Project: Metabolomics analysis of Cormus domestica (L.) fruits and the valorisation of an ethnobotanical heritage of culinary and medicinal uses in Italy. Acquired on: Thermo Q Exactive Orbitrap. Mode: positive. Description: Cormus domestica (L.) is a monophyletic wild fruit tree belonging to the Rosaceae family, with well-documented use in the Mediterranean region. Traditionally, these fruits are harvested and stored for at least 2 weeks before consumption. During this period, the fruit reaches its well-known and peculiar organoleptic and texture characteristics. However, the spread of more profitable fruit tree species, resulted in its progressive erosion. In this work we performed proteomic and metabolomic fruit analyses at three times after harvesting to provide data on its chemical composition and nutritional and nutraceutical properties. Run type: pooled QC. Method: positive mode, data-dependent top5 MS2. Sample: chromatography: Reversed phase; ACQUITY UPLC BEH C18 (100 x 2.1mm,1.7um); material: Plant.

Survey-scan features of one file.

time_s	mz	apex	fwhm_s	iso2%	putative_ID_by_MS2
52	182.0809	8.2e6	19	-
53	85.0284	4.7e7	4	-	C4H5O2+
54	268.1038	1.1e7	7	-
56	171.0261	2.9e7	7	-
56	113.0595	9.3e6	22	-
56	171.0623	8.5e6	8	-
58	132.1017	4.2e7	2	-
58	115.0388	1.1e7	11	-	C5H7O3+
59	145.0494	5.3e7	9	-
61	229.0680	1.7e7	13	-
61	189.0755	1.6e7	13	6	C8H13O5+
62	113.0572	1.9e7	9	-
62	155.0826	1.2e7	7	-
63	85.0283	4.2e7	8	-	C4H5O2+
63	73.0647	2.5e7	8	-
64	175.0275	1.1e7	9	-
64	265.0956	8.0e6	8	-
64	132.1017	9.0e7	4	-
64	86.0963	1.0e7	14	-
67	315.1047	2.0e7	10	2
67	131.0701	1.4e7	25	-	C6H11O3+
68	127.0388	5.8e7	5	-	C6H7O3+
68	145.0494	4.1e7	5	-	C6H9O4+
68	115.0388	8.9e6	77	-	C5H7O3+
71	85.0283	4.0e7	6	-
71	169.0468	9.9e6	11	-
77	275.1099	1.8e7	12	2
82	131.0337	1.6e7	17	-
85	273.0579	1.7e7	16	2	C9H14NaO8+
87	122.0963	3.0e7	26	-	C8H12N+
91	145.0494	2.9e7	6	-
93	122.0963	6.3e7	6	-	C8H12N+
104	85.0284	2.1e7	5	-
107	145.0494	2.5e7	82	-	C6H9O4+
113	183.0626	7.7e6	12	-
117	166.0861	2.9e7	10	-	Phenylalanine, C9H11NO2 [M+H]+
117	120.0806	1.0e7	10	-	C8H10N+
122	85.0283	2.1e7	15	-
135	127.0389	3.0e7	90	-
150	185.0420	4.2e7	11	1
159	220.1178	9.3e6	11	-	pantothenic acid, C9H17NO5 [M+H]+
167	163.0388	4.7e7	6	-
168	152.1068	1.0e7	9	-	C9H14NO+
170	353.0865	1.4e7	11	-
170	375.0683	7.9e6	6	-
170	370.1128	7.7e6	10	-	C16H20NO9+
170	372.1286	7.5e6	9	-
176	163.0388	3.9e8	10	-
176	355.1023	3.6e8	10	3	C16H19O9+
176	377.0842	5.3e7	11	3
176	195.0651	3.7e7	10	-
176	181.0493	1.8e7	10	-
176	731.1790	1.4e7	10	8	C32H36NaO18+
176	135.0439	1.2e7	9	-
176	400.1599	1.1e7	4	-	C18H26NO9+
182	153.0520	7.9e6	6	-
182	116.9858	7.4e6	9	-
183	113.0596	8.0e6	6	-
185	116.9858	7.9e6	4	-
186	181.0834	1.5e7	6	-
186	141.0909	7.0e6	6	-
189	209.0783	2.1e7	6	-
189	169.0858	1.9e7	6	-	C9H13O3+
190	163.9764	9.3e6	203	-
193	205.0971	6.0e7	6	-	Tryptophan, C11H12N2O2 [M+H]+
193	188.0705	3.0e7	6	-
199	197.0783	1.4e7	5	-
200	127.1116	1.5e7	7	-
200	155.1541	1.4e7	5	-	C9H19N2+
202	185.1147	4.8e7	6	-
202	145.1222	2.0e7	6	-	C8H17O2+
202	109.1011	1.7e7	5	-	C8H13+
202	163.1327	1.3e7	7	-	C8H19O3+
205	114.0913	2.4e7	5	-	C6H12NO+
205	116.9858	9.6e6	23	-
208	147.0438	1.4e7	2	-	C9H7O2+
210	147.0439	2.9e7	3	-	C9H7O2+
210	339.1074	2.0e7	4	3
210	361.0891	1.3e7	5	-	C16H18NaO8+
214	163.0388	7.1e6	5	-
216	209.0783	2.6e7	5	-
216	169.0858	1.9e7	5	-
216	337.1256	1.3e7	5	-
216	232.1542	1.1e7	5	4
216	204.1229	1.1e7	5	-	C9H18NO4+
217	116.9858	1.1e7	9	-
218	195.0626	1.5e7	4	-
218	173.0808	8.5e6	4	-
220	421.1678	7.5e6	4	-
220	305.0655	7.4e6	5	-	C15H13O7+
222	169.0494	2.9e7	4	-
222	353.0841	9.5e6	4	-
224	130.1589	4.0e7	12	-
226	355.1022	1.8e7	4	3	C16H19O9+
226	163.0388	1.2e7	4	-
226	377.0840	1.1e7	4	-	Chlorogenic Acid, C16H18O9 [M+Na]+
228	116.9858	1.1e7	9	-
229	167.0702	3.1e7	4	-
229	351.1049	1.6e7	4	-	C15H20NaO8+
232	197.0784	3.4e7	4	-
232	220.1541	7.6e6	4	-	C10H22NO4+
232	116.9858	1.2e7	4	-
233	177.0544	1.2e7	4	-
233	369.1176	8.6e6	4	-
233	211.0938	7.4e6	4	-
236	138.0912	2.7e7	3	-	C8H12NO+
236	267.1202	1.3e7	3	-
236	163.0387	3.5e7	2	-
237	355.1024	4.1e7	4	2	C16H19O9+
237	377.0842	2.4e7	4	3	C16H18NaO9+
238	367.1361	1.0e7	4	-
238	195.0651	9.2e6	4	-
239	349.0892	1.2e7	4	-	C15H18NaO8+
240	185.0807	1.3e7	3	-	C9H13O4+
240	344.1338	8.9e6	4	-
240	480.1474	1.9e7	4	5	amygdalin, C20H27NO11 [M+Na]+
240	475.1919	9.7e6	3	-	amygdalin, C20H27NO11 [M+NH4]+
241	267.1201	8.7e6	3	-
242	455.1520	1.4e7	4	-
245	199.0938	7.2e6	3	-
245	231.1128	4.7e7	4	-	Tetrahydroharman-3-carboxylic acid, C13H14N2O2 [M+H]+
245	116.9858	1.2e7	13	-
249	169.0858	2.0e7	6	-
250	191.0677	2.2e7	4	-
250	109.0647	9.6e6	4	-	C7H9O+
251	267.1202	1.5e7	3	-
251	116.9858	1.3e7	10	-
252	193.0834	3.6e7	4	-
252	111.0803	1.8e7	4	-	C7H11O+
252	389.1779	1.2e7	5	-	C16H30NaO9+
252	153.0908	1.0e7	4	-
252	216.1592	8.5e6	4	-
253	163.0388	2.8e7	4	-
253	291.0473	8.7e6	4	-
253	171.1003	8.2e6	7	-	C9H15O3+
254	211.0938	1.2e7	3	-
255	227.1252	3.2e7	3	-
255	291.0862	1.9e7	3	-	C15H15O6+
256	318.0946	7.6e6	3	-
258	365.1204	1.1e7	4	-	C16H22NaO8+
258	289.0705	1.8e7	4	-	C15H13O6+
258	473.1050	1.0e7	4	-
259	193.0834	2.4e7	3	-
259	111.0803	1.1e7	3	-
259	153.0908	7.1e6	3	-
262	227.1251	1.2e7	3	-
262	153.0545	1.1e7	4	-
262	295.1151	1.0e7	3	-
263	257.1382	1.0e7	4	-	C13H21O5+
263	169.0494	7.8e6	4	-
263	441.1731	3.7e7	4	3
264	267.1202	1.8e7	4	-	C12H20NaO5+
264	290.1960	7.6e6	3	-
265	116.9858	1.4e7	13	-
265	185.1145	1.2e7	3	-
267	269.1357	8.5e6	3	-
267	425.1416	3.1e7	4	-
267	231.1126	1.4e7	4	-	Tetrahydroharman-3-carboxylic acid, C13H14N2O2 [M+H]+
267	420.1861	1.4e7	4	-
271	389.1778	8.0e6	3	-
272	116.9858	1.5e7	7	-
273	271.1151	1.7e7	4	-
275	283.1151	1.3e7	6	-
276	187.1327	8.6e6	7	-	C10H19O3+
278	123.1166	7.1e6	20	-	C9H15+
279	227.1252	3.1e7	7	-
279	207.1379	2.4e7	4	-	C13H19O2+
279	409.1830	1.7e7	3	-
280	271.1151	1.8e7	4	-
280	283.1151	8.4e6	3	-
281	116.9858	1.6e7	7	-
281	193.0495	7.7e6	4	-	Noreugenin, C10H8O4 [M+H]+
284	471.1833	8.9e6	4	-
285	116.9858	1.6e7	5	-
286	375.1986	1.7e7	3	-
286	353.2167	7.1e6	3	-	C16H33O8+
289	169.0857	1.3e7	4	-	C9H13O3+
289	283.1150	9.7e6	4	-
289	209.0781	6.9e6	4	-
293	251.1252	1.3e7	3	-
293	221.0782	7.0e6	3	-	C10H14NaO4+
298	215.1753	4.2e7	3	-	C11H23N2O2+
298	237.1572	3.2e7	3	-	C11H22N2NaO2+
298	271.1151	1.7e7	4	-
299	210.1098	8.9e6	3	-
299	170.1174	8.3e6	3	-
300	405.1728	1.1e7	4	-
302	291.0975	2.7e7	4	1
302	313.0793	1.2e7	3	-
302	371.1675	2.9e7	4	-
302	187.1327	8.7e6	4	-	C10H19O3+
306	241.0681	4.8e7	11	1
306	159.0650	2.9e7	11	-
306	236.1127	2.2e7	10	-
306	439.1571	2.1e7	3	-
306	434.2017	9.6e6	3	-
307	116.9858	1.7e7	23	-
309	223.0938	7.4e6	4	-
310	271.1150	1.4e7	3	-
313	369.1518	2.1e7	3	-	C16H26NaO8+
313	167.1065	8.4e6	3	-
315	329.1570	2.4e7	4	-
315	109.1011	9.7e6	4	-	C8H13+
315	267.1201	7.2e6	7	-
316	116.9858	1.9e7	8	-
318	313.1619	7.2e6	4	-
320	435.0895	8.2e6	3	-
321	475.3256	8.5e7	3	4
321	453.3435	4.8e7	3	-	C24H45N4O4+
321	498.4009	8.3e6	4	-
322	237.1095	9.0e6	4	-
326	399.1986	7.1e6	4	-
328	251.1251	9.0e6	5	-	C12H20NaO4+
329	465.1027	5.0e7	4	5	Hyperoside, C21H20O12 [M+H]+
329	487.0844	3.6e7	4	5	C21H20NaO12+
330	487.2144	8.1e6	4	-
331	237.1095	1.3e7	5	-
333	633.1422	3.0e7	4	8
333	611.1610	6.8e7	4	7
333	303.0496	1.3e7	7	2
333	371.1673	1.1e7	4	-
334	355.1726	2.6e7	4	-
334	135.1166	7.3e6	4	-
337	116.9858	2.1e7	25	-
338	209.1147	2.7e7	3	-
338	169.1221	9.5e6	4	-	C10H17O2+
340	167.1041	6.4e7	4	-
340	109.1011	5.0e7	4	-	C8H13+
340	449.1990	2.2e7	4	-
340	329.1568	1.4e7	5	-
340	127.1116	1.3e7	4	-	C8H15O+
340	444.2435	1.3e7	4	-
341	265.1520	7.7e6	3	-
342	493.2251	1.9e7	3	-
342	471.2431	9.2e6	3	-	C20H38O12 [M+H]+
342	415.1934	6.9e6	4	-
345	328.2592	1.2e7	4	-	C17H34N3O3+
345	209.1144	7.3e6	4	-
346	350.2411	1.7e7	4	-
346	295.1514	8.4e6	6	-
347	195.0990	2.1e7	3	-
347	239.1251	1.4e7	4	-	C11H20NaO4+
347	349.2645	1.3e7	3	-
347	241.1043	8.0e6	3	-
351	185.1146	2.9e7	6	-
351	163.1326	7.9e6	6	-
354	588.4098	1.4e8	4	6
354	566.4277	7.4e7	3	6	C30H56N5O5+
354	283.7174	4.7e7	3	-
354	611.4849	7.1e6	4	-
354	302.6907	6.9e6	3	-
357	123.1166	1.2e7	11	-	C9H15+
357	223.1301	1.2e7	11	-
358	331.1724	1.6e7	3	-
360	171.1489	7.1e6	4	-
362	501.0997	2.1e7	4	5
362	479.1178	1.5e7	4	5	Isorhamnetin-3-O-glucoside, C22H22O12 [M+H]+
364	405.8064	1.9e7	3	-
364	416.7973	1.5e7	3	-
365	331.1726	9.5e7	3	2
365	123.0802	3.5e7	4	-	C8H11O+
365	237.1095	3.0e7	4	-
365	625.1756	1.5e7	6	8	C28H33O16+
365	111.1167	1.3e7	3	-
365	129.1272	1.3e7	3	-
365	647.1574	1.0e7	6	7
365	181.1220	8.4e6	4	-
365	487.2144	7.1e6	4	-
366	215.1276	1.5e7	3	-	C11H19O4+
367	419.1884	2.9e7	3	3
367	414.2329	1.2e7	3	-
372	235.1301	8.8e6	4	-
373	211.0937	7.7e6	6	-
375	116.9857	2.3e7	24	-
376	355.1725	2.9e7	3	-	C16H28NaO7+
376	153.1272	1.8e7	4	-
377	462.3483	9.5e6	3	-
379	340.2594	8.8e8	4	-
379	701.4939	2.0e8	4	9
379	679.5118	1.8e8	3	9
379	351.2506	1.2e8	4	-
379	359.2324	2.9e7	4	-
379	362.2410	2.7e7	5	-
379	371.2153	8.7e6	4	-
380	235.0938	9.6e6	3	-
380	213.1119	8.3e6	4	-
386	116.9857	2.5e7	9	-
388	123.0802	7.7e6	5	-	C8H11O+
389	529.8811	8.5e6	3	-
389	518.8902	8.4e6	3	-
390	453.3429	8.3e6	3	-
394	323.1462	7.4e6	3	-
394	169.1197	2.4e8	4	-
394	231.0900	1.3e7	4	-
394	255.0565	8.9e6	4	-
394	377.2208	8.5e6	3	-
394	263.1163	7.6e6	4	-
395	111.1167	9.5e7	3	-	C8H15+
395	129.1272	5.9e7	3	-	C8H17O+
397	396.8013	1.0e9	4	-
397	407.7924	1.5e8	4	-
397	814.5772	1.4e8	5	12
397	792.5952	1.0e8	3	13
397	418.7829	3.6e7	6	-
397	415.7743	3.2e7	4	-
397	427.7573	1.1e7	4	-
397	153.1271	1.1e7	4	-
397	441.1727	7.6e6	4	-	C19H30NaO10+
400	116.9857	2.6e7	6	-
405	116.9857	2.6e7	5	-
407	207.1351	7.0e6	4	-
407	203.0524	3.2e7	199	-
411	453.3435	4.1e8	3	-
411	464.3345	8.3e7	3	-
411	927.6607	5.8e7	3	16
411	475.3250	3.4e7	6	-
411	472.3165	1.8e7	3	-
411	905.6785	1.7e7	3	16
415	116.9857	2.7e7	10	-
422	509.8854	5.0e7	3	-
422	531.8671	2.7e7	4	-
422	520.8761	2.0e7	3	-
423	227.1251	2.4e8	4	1
423	205.1434	6.1e7	4	-
423	87.0440	2.5e7	4	-
423	318.2789	1.7e7	6	3	C21H36NO+
423	222.1698	1.7e7	4	-
423	250.2010	1.1e7	5	-
425	283.1877	9.0e6	4	-
429	116.9857	2.9e7	17	-
433	225.1094	1.0e7	4	-
435	318.2788	1.2e7	3	-	C21H36NO+
442	320.2945	9.3e6	6	-
442	116.9857	3.0e7	11	-
444	318.2789	1.1e7	3	-	C21H36NO+
446	213.1459	3.9e7	4	-
450	116.9857	3.1e7	7	-
452	320.2945	8.1e6	3	-
454	116.9857	3.1e7	4	-
455	245.0783	4.0e7	3	-
455	177.0544	1.8e7	3	-
455	149.0231	1.6e7	3	-
455	223.0962	1.3e7	3	-
457	318.2789	1.4e7	3	-	C21H36NO+
459	320.2946	8.9e6	4	-
462	237.1459	1.4e7	4	-	C12H22NaO3+
463	158.1538	3.8e7	4	-
463	116.9858	3.6e7	11	-
463	180.1357	1.6e7	4	-
471	320.2945	1.1e7	3	-
474	318.2788	1.6e7	4	-	C21H36NO+
475	244.1904	8.0e6	3	-	C13H26NO3+
475	266.1723	8.0e6	3	-
479	282.2037	8.5e6	4	-
479	228.1955	7.6e6	4	-	C13H26NO2+
480	320.2945	1.4e7	3	-
482	116.9857	3.5e7	5	-
483	172.1693	1.2e7	3	-	C10H22NO+
486	183.0803	4.1e7	4	-
490	297.1694	8.8e6	3	-
490	319.1513	8.4e6	3	-
492	116.9857	3.7e7	7	-
493	271.1877	6.9e6	5	-
493	318.2789	2.2e7	4	-	C21H36NO+
496	317.1357	1.2e7	4	-
499	320.2945	1.8e7	3	-
504	249.1823	2.7e7	4	-
504	227.2003	1.8e7	4	-
507	249.1458	8.5e6	3	-
508	116.9857	4.1e7	8	-
509	320.2945	2.4e7	3	-
510	253.1407	7.5e6	4	-	C12H22NaO4+
514	245.1145	7.3e6	4	-
519	239.1616	5.1e7	5	1
521	116.9857	4.2e7	10	-
525	214.2527	6.0e7	3	-
526	437.1934	1.3e8	4	4
526	415.2114	4.8e7	3	4
526	432.2379	4.2e7	4	4
526	149.0959	2.6e7	3	-
526	453.1668	1.8e7	4	5
526	851.3967	1.2e7	3	-
526	460.2688	9.1e6	4	5	C26H38NO6+
526	474.2845	7.3e6	4	-
527	346.3101	7.3e6	4	-
529	200.2371	4.4e7	4	-	C13H30N+
531	116.9857	4.4e7	8	-
532	230.2476	4.4e8	3	1
532	459.4879	2.1e7	3	-
532	252.2295	7.1e6	3	-
534	320.2946	2.6e7	4	2
535	279.1928	8.8e6	4	-
537	249.1822	6.9e6	4	-
540	437.1930	1.6e7	3	-
541	346.3101	7.9e6	3	-	C23H40NO+
541	335.2189	7.9e6	3	-
542	249.1822	8.5e6	3	-
544	304.2995	2.3e9	4	2	C21H38N [M]+
544	282.2789	1.7e7	14	-
544	91.0542	1.4e7	3	-
